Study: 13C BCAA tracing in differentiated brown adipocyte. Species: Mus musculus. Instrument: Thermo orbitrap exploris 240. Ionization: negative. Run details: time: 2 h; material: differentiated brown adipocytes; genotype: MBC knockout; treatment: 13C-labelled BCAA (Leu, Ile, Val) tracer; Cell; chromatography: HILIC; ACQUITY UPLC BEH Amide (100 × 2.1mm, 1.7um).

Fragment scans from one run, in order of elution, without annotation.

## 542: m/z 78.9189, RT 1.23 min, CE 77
78.919 100

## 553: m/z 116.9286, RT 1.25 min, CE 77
116.929 100
99.926 34

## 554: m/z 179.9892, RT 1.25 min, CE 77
179.989 100
68.996 28
78.919 18
61.988 13
120.057 6
45.993 3
79.957 3
94.925 2
113.997 2
112.002 2
64.921 1

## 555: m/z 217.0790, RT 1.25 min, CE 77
135.076 100
59.014 32
174.992 9
78.919 6
61.988 6

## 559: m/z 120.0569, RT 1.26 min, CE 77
120.057 100
91.059 12
61.988 9
79.957 5
75.064 1
73.931 1

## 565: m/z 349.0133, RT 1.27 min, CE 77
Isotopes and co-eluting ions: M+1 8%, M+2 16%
135.076 100
146.959 45
190.949 33
193.035 29
195.031 27
61.988 13
230.941 4

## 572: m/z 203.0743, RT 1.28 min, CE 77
158.978 100
59.014 41
127.083 37
187.980 35

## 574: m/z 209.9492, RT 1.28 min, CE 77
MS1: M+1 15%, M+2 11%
61.988 100
209.949 23

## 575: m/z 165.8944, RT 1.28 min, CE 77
80.917 100
61.988 68
165.894 17
41.999 5
85.041 5
45.993 4

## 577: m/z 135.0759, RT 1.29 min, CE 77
135.076 100
106.078 4
89.043 2
109.942 1
93.041 1

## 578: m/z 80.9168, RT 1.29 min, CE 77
80.917 100
80.965 1

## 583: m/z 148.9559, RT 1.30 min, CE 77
63.993 100
61.988 95
121.030 89
118.908 46
79.957 15
59.014 12
41.998 11
67.900 9
141.852 9
51.039 9

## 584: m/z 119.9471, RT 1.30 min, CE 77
61.988 100
91.059 96
79.957 51
75.064 13
89.043 11
86.060 8
116.074 8
60.989 8

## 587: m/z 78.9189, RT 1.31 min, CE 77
78.919 100

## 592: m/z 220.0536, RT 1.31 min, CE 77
61.988 100
135.076 17
101.981 6

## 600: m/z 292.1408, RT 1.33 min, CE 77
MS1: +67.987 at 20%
135.076 100
221.155 99
236.106 78
220.147 55
61.988 11
71.014 7
175.069 5
192.116 5
59.014 5
235.134 4

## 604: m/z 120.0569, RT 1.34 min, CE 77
120.057 100
91.059 11
61.988 11
79.957 6
44.021 1
111.106 1

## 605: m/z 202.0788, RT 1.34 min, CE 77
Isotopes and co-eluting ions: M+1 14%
158.977 100
59.014 7
117.929 6
135.076 5

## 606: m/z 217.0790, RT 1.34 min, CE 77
135.076 100
59.014 19
174.993 5
61.988 5

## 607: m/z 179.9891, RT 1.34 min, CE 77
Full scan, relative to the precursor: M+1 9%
179.989 100
68.996 27
120.057 5
61.988 4
45.993 2
152.036 2
80.965 2
142.919 2
42.990 2
76.941 2
76.108 1

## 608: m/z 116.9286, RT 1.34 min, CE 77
116.929 100
99.926 31

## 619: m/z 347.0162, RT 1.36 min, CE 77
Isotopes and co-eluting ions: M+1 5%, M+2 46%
135.076 100
193.035 55
144.962 49
188.952 33
61.988 7
74.962 6

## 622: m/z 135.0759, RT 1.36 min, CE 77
135.076 100
106.078 3
89.043 1
102.014 1
109.942 1
115.954 1

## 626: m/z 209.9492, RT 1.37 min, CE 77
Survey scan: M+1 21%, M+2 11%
61.988 100
209.949 23

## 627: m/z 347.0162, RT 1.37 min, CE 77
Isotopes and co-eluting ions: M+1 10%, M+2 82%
135.076 100
146.959 47
190.949 31
193.034 27
195.031 25
61.988 18

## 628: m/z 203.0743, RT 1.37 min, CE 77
158.978 100
191.227 8
61.047 8
98.917 8
131.998 8

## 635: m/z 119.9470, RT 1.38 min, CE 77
61.988 100
91.059 97
79.957 36
52.897 6
102.881 6
51.050 6

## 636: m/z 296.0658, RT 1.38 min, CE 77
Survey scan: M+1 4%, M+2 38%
61.988 100
135.076 64
254.006 60
235.995 27
110.969 18
234.252 15
219.780 14
281.280 14
74.926 14
125.908 13
113.895 13
162.795 12

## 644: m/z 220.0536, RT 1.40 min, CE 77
61.988 100
135.076 15
101.981 7

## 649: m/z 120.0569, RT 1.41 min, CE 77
120.057 100
91.059 12
61.988 11
79.957 4
75.064 1
60.989 1
85.877 1
